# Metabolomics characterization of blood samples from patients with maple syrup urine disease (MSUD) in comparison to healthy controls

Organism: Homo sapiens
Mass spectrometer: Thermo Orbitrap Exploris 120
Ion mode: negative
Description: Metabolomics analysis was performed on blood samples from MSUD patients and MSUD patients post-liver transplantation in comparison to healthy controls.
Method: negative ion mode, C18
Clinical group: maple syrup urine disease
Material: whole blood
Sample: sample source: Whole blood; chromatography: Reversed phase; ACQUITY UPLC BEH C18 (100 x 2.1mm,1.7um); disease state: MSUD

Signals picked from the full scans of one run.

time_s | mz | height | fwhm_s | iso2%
41 | 239.9127 | 4.8e4 | 10 | -
41 | 377.1229 | 4.8e4 | 1 | -
41 | 161.9356 | 2.2e5 | 21 | -
41 | 176.9501 | 1.1e5 | 3 | -
41 | 359.1249 | 9.9e4 | 2 | -
41 | 132.9002 | 8.2e4 | 6 | -
41 | 137.8918 | 7.6e4 | 5 | -
41 | 237.9164 | 7.2e4 | 9 | -
41 | 142.9249 | 6.9e4 | 16 | -
41 | 238.9128 | 3.0e5 | 9 | -
41 | 203.0231 | 2.2e5 | 12 | -
41 | 135.8948 | 2.2e5 | 3 | -
41 | 114.9341 | 2.0e5 | 2 | -
41 | 194.9059 | 1.6e5 | 8 | -
41 | 118.9269 | 1.0e5 | 2 | -
41 | 283.0028 | 6.0e4 | 2 | -
41 | 99.9257 | 4.4e4 | 2 | -
41 | 187.0099 | 4.6e5 | 12 | -
41 | 160.0377 | 1.8e5 | 1 | -
41 | 200.8589 | 8.5e4 | 10 | -
41 | 172.9942 | 6.4e4 | 10 | -
42 | 159.0149 | 4.1e4 | 6 | -
42 | 117.9289 | 4.6e5 | 2 | -
42 | 114.9341 | 2.3e5 | 2 | -
42 | 141.0169 | 6.6e5 | 1 | -
42 | 160.9389 | 6.8e4 | 3 | -
42 | 159.9392 | 4.5e5 | 3 | -
42 | 118.9269 | 1.3e5 | 19 | -
42 | 240.9685 | 8.1e4 | 63 | -
43 | 117.9287 | 5.3e5 | 6 | -
43 | 136.8917 | 3.9e5 | 1 | -
43 | 78.9189 | 7.7e5 | 5 | -
43 | 93.0207 | 2.2e5 | 2 | -
43 | 376.9875 | 4.1e4 | 11 | -
43 | 99.9257 | 4.6e4 | 18 | -
44 | 127.0013 | 2.3e5 | 6 | -
44 | 188.0107 | 6.0e4 | 13 | -
44 | 117.0557 | 5.6e5 | 4 | -
44 | 136.8917 | 2.9e5 | 5 | -
44 | 217.8539 | 2.4e5 | 25 | -
44 | 162.9339 | 6.4e4 | 12 | -
44 | 156.9909 | 4.3e5 | 2 | -
44 | 166.9937 | 1.4e5 | 4 | -
44 | 214.8594 | 1.1e5 | 23 | -
44 | 175.9526 | 5.0e4 | 12 | -
45 | 115.0401 | 1.8e5 | 7 | -
45 | 159.9392 | 4.6e5 | 3 | -
45 | 78.9189 | 7.7e5 | 2 | -
45 | 174.9547 | 3.4e5 | 10 | -
45 | 164.0717 | 3.4e5 | 3 | -
46 | 176.9703 | 1.5e5 | 7 | -
46 | 218.8520 | 6.1e4 | 12 | -
46 | 235.9657 | 5.2e4 | 9 | -
46 | 114.9341 | 2.0e5 | 4 | -
47 | 120.0316 | 4.1e5 | 10 | -
47 | 176.9703 | 1.6e5 | 7 | -
47 | 66.0098 | 1.7e5 | 5 | -
47 | 160.9390 | 7.8e4 | 6 | -
47 | 141.0169 | 6.0e5 | 3 | -
48 | 156.9909 | 2.8e5 | 2 | -
48 | 161.0456 | 1.4e5 | 39 | -
48 | 159.9392 | 4.0e5 | 8 | -
48 | 160.0377 | 2.1e5 | 1 | -
48 | 176.9501 | 1.4e5 | 9 | -
48 | 164.0717 | 2.1e5 | 2 | -
49 | 100.9336 | 3.1e5 | 6 | -
49 | 166.9937 | 1.5e5 | 9 | -
49 | 207.9424 | 7.4e4 | 9 | -
50 | 117.9287 | 3.9e5 | 5 | -
50 | 156.9909 | 2.3e5 | 15 | -
50 | 134.8947 | 4.9e5 | 2 | -
50 | 66.0098 | 1.7e5 | 1 | -
51 | 164.0717 | 2.0e5 | 3 | -
51 | 78.9189 | 7.6e5 | 2 | -
51 | 141.0169 | 6.3e5 | 2 | -
51 | 160.9390 | 6.3e4 | 4 | -
52 | 127.0013 | 2.2e5 | 8 | -
52 | 89.0244 | 4.7e5 | 12 | -
52 | 120.0316 | 3.9e5 | 2 | -
52 | 162.8935 | 5.4e4 | 52 | -
52 | 134.8947 | 4.4e5 | 1 | -
52 | 160.0377 | 2.1e5 | 5 | -
52 | 66.0098 | 1.9e5 | 3 | -
52 | 141.0170 | 6.0e5 | 2 | -
53 | 78.9189 | 7.6e5 | 1 | -
53 | 160.9389 | 6.1e4 | 2 | -
53 | 235.9673 | 4.7e4 | 1 | -
53 | 234.9695 | 4.2e4 | 4 | -
53 | 187.0099 | 2.3e5 | 3 | -
53 | 114.9341 | 1.8e5 | 5 | -
54 | 238.9688 | 2.8e5 | 46 | -
54 | 235.9658 | 4.9e4 | 11 | -
54 | 134.8947 | 3.9e5 | 3 | -
54 | 100.9336 | 3.7e5 | 7 | -
54 | 93.0207 | 2.1e5 | 2 | -
54 | 176.9501 | 1.5e5 | 4 | -
54 | 144.9235 | 1.2e5 | 9 | -
55 | 160.9388 | 5.8e4 | 3 | -
55 | 121.0301 | 4.5e4 | 1 | -
55 | 141.0170 | 6.2e5 | 3 | -
